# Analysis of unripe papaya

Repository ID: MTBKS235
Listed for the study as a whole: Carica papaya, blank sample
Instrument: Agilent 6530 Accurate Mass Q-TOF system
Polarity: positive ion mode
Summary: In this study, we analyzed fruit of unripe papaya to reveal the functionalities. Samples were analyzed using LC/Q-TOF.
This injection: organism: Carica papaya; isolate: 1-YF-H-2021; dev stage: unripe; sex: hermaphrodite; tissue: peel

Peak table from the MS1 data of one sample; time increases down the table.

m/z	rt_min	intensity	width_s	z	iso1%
218.211	35.05	1.7e3	10	-	-
158.153	35.05	1.4e3	22	-	-
141.113	35.06	1.2e3	13	-	-
193.144	35.06	1.4e3	17	-	-
102.084	35.07	1.3e3	4	-	-
185.096	35.08	1.9e3	7	-	-
158.964	35.09	1.3e3	20	-	-
484.381	35.09	2.5e3	2	-	-
350.324	35.10	1.8e3	10	-	-
291.252	35.10	1.3e3	11	-	-
420.322	35.10	1.2e3	3	-	-
468.392	35.10	1.2e3	2	-	-
391.283	35.12	1.7e3	2	-	-
163.130	35.12	1.5e3	28	-	-
408.312	35.12	1.9e3	9	-	-
185.096	35.13	1.5e3	3	-	-
261.110	35.13	2.3e3	15	-	-
512.413	35.14	1.4e3	17	-	-
218.210	35.14	1.6e3	9	-	-
239.129	35.15	3.1e3	30	-	-
102.085	35.15	1.3e3	5	-	-
666.639	35.15	1.3e3	16	-	-
261.109	35.16	2.2e3	17	-	-
380.333	35.16	1.7e3	3	-	-
660.488	35.17	1.4e3	2	-	-
185.092	35.17	1.6e3	1	-	-
424.358	35.18	1.7e3	15	-	-
924.013	35.18	2.0e3	4	-	-
391.286	35.18	1.6e3	4	-	-
274.273	35.19	1.9e3	21	-	-
748.033	35.19	1.3e3	2	-	-
312.361	35.20	1.2e3	7	-	-
496.418	35.20	1.2e3	28	-	-
408.315	35.22	1.6e3	4	-	-
279.158	35.22	1.3e3	8	-	-
246.243	35.22	1.2e3	4	-	-
158.153	35.22	1.4e3	15	-	-
616.463	35.22	2.1e3	92	1	32
193.143	35.22	1.6e3	3	-	-
335.279	35.23	1.2e3	15	-	-
308.279	35.24	1.5e3	6	-	-
257.264	35.25	1.3e3	4	-	-
193.146	35.26	1.4e3	5	-	-
102.081	35.27	1.3e3	2	-	-
391.284	35.28	1.8e3	8	-	-
218.209	35.29	1.5e3	5	-	-
380.336	35.30	1.5e3	8	-	-
246.242	35.31	1.4e3	4	-	-
484.456	35.34	1.2e3	2	-	-
308.278	35.34	1.6e3	10	-	-
424.282	35.34	1.2e3	17	-	-
115.084	35.34	1.2e3	6	-	-
433.332	35.35	1.2e3	9	-	-
424.358	35.36	1.4e3	3	-	-
512.416	35.36	1.3e3	7	-	-
408.310	35.36	1.9e3	6	-	-
274.273	35.38	1.9e3	13	-	-
158.081	35.38	1.6e3	28	-	-
246.241	35.38	1.3e3	3	-	-
424.353	35.39	1.7e3	2	-	-
380.334	35.39	1.5e3	8	-	-
185.094	35.39	1.8e3	17	-	-
568.565	35.41	1.8e3	16	-	-
102.085	35.41	1.6e3	15	-	-
424.360	35.42	1.5e3	2	-	-
228.195	35.43	1.6e3	3	-	-
336.307	35.44	1.3e3	4	-	-
438.364	35.45	1.2e3	5	-	-
312.362	35.46	1.2e3	12	-	-
230.246	35.46	1.5e3	4	-	-
408.316	35.47	1.7e3	3	-	-
274.272	35.47	2.2e3	1	-	-
193.143	35.48	1.3e3	19	-	-
424.356	35.48	1.5e3	3	-	-
185.093	35.50	1.5e3	1	-	-
420.320	35.50	1.9e3	30	-	-
279.159	35.51	1.2e3	13	-	-
694.141	35.51	1.9e3	21	-	-
408.321	35.52	1.5e3	2	-	-
308.280	35.52	1.4e3	3	-	-
924.014	35.53	2.3e3	20	-	-
230.246	35.53	2.1e3	15	-	-
246.241	35.53	1.6e3	9	-	-
218.210	35.53	1.7e3	19	-	-
274.273	35.54	2.0e3	5	-	-
149.023	35.54	1.6e3	28	-	-
185.093	35.54	1.5e3	2	-	-
117.090	35.54	1.2e3	3	-	-
408.313	35.55	1.9e3	3	-	-
528.410	35.56	3.1e3	36	1	33
391.286	35.56	1.9e3	14	-	-
163.132	35.57	1.2e3	1	-	-
424.360	35.57	1.8e3	11	-	-
748.038	35.58	2.0e3	5	-	-
660.490	35.58	1.4e3	46	-	-
433.329	35.59	1.2e3	5	-	-
352.306	35.61	2.1e3	25	-	-
391.289	35.61	1.6e3	3	-	-
432.334	35.61	1.3e3	4	-	-
102.087	35.62	1.3e3	4	-	-
218.209	35.62	1.4e3	4	-	-
261.109	35.63	1.4e3	7	-	-
228.196	35.63	1.5e3	10	-	-
103.956	35.63	1.5e3	5	-	-
115.085	35.63	1.2e3	11	-	-
556.439	35.64	1.2e3	5	-	-
666.638	35.65	2.0e3	44	-	-
476.358	35.66	1.5e3	12	-	-
336.310	35.66	1.5e3	14	-	-
380.334	35.66	1.4e3	17	-	-
403.233	35.66	1.9e3	10	-	-
572.436	35.67	2.6e3	239	-	-
98.061	35.67	1.4e3	31	-	-
130.158	35.67	2.1e3	45	-	-
193.146	35.67	1.2e3	5	-	-
193.144	35.68	1.3e3	5	-	-
163.130	35.68	1.3e3	6	-	-
568.565	35.69	1.9e3	21	-	-
616.463	35.69	2.0e3	37	-	-
274.273	35.70	2.1e3	18	-	-
694.142	35.70	2.1e3	12	-	-
239.129	35.72	2.5e3	11	-	-
424.360	35.72	1.7e3	14	-	-
228.195	35.72	1.7e3	14	-	-
60.045	35.72	2.3e3	45	-	-
403.235	35.73	1.8e3	5	-	-
163.075	35.73	2.8e3	58	-	-
391.286	35.73	1.7e3	8	-	-
274.275	35.74	1.7e3	1	-	-
193.144	35.76	1.3e3	4	-	-
226.179	35.76	1.3e3	17	-	-
660.498	35.77	1.2e3	2	-	-
283.276	35.77	1.3e3	2	-	-
528.410	35.78	2.5e3	74	-	-
314.281	35.79	1.3e3	3	-	-
600.461	35.79	1.2e3	1	-	-
185.095	35.80	1.2e3	4	-	-
158.964	35.81	1.3e3	21	-	-
102.088	35.82	1.3e3	2	-	-
408.319	35.82	1.9e3	1	-	-
158.153	35.82	1.2e3	49	-	-
748.038	35.83	1.6e3	16	-	-
424.352	35.83	1.3e3	3	-	-
336.307	35.83	1.3e3	8	-	-
230.247	35.84	1.4e3	12	-	-
149.023	35.84	1.2e3	11	-	-
336.313	35.84	1.2e3	2	-	-
433.330	35.84	1.2e3	5	-	-
391.285	35.84	1.8e3	14	-	-
380.335	35.85	1.3e3	12	-	-
427.376	35.85	2.4e3	36	-	-
403.232	35.85	2.2e3	7	-	-
185.093	35.86	1.3e3	3	-	-
308.279	35.87	1.3e3	13	-	-
424.357	35.88	1.5e3	3	-	-
102.084	35.89	1.2e3	5	-	-
488.391	35.90	1.2e3	2	-	-
408.319	35.90	1.8e3	3	-	-
102.088	35.90	1.6e3	3	-	-
694.141	35.91	2.2e3	9	-	-
924.014	35.91	2.3e3	21	-	-
506.371	35.91	1.2e3	6	-	-
228.197	35.93	1.4e3	2	-	-
185.093	35.93	1.5e3	12	-	-
246.241	35.93	1.3e3	2	-	-
228.195	35.94	1.8e3	2	-	-
444.396	35.94	1.3e3	8	-	-
218.211	35.95	1.8e3	18	-	-
115.084	35.95	1.2e3	5	-	-
239.128	35.97	2.5e3	13	-	-
924.015	35.97	1.9e3	1	-	-
408.306	35.97	1.4e3	1	-	-
291.252	35.97	1.2e3	5	-	-
417.335	35.97	1.2e3	6	-	-
163.131	35.98	1.2e3	6	-	-
193.144	35.98	1.4e3	34	-	-
158.081	35.98	1.2e3	3	-	-
444.392	35.99	1.5e3	4	-	-
417.339	35.99	1.3e3	3	-	-
352.302	36.00	1.9e3	1	-	-
228.196	36.01	1.5e3	7	-	-
462.392	36.01	1.3e3	8	-	-
924.009	36.02	1.9e3	3	-	-
408.307	36.02	1.7e3	3	-	-
616.463	36.03	2.2e3	11	-	-
476.356	36.03	2.0e3	4	-	-
380.333	36.03	1.3e3	17	-	-
660.489	36.03	1.3e3	3	-	-
481.313	36.04	1.4e3	5	-	-
748.038	36.05	1.6e3	19	-	-
476.359	36.05	1.9e3	3	-	-
246.243	36.06	1.3e3	7	-	-
282.278	36.07	1.5e3	8	-	-
408.316	36.07	1.9e3	6	-	-
716.550	36.07	1.2e3	7	-	-
352.306	36.07	2.1e3	53	-	-
114.091	36.07	1.3e3	53	-	-
239.129	36.09	2.4e3	10	-	-
468.391	36.10	1.4e3	25	-	-
660.489	36.10	1.3e3	11	-	-
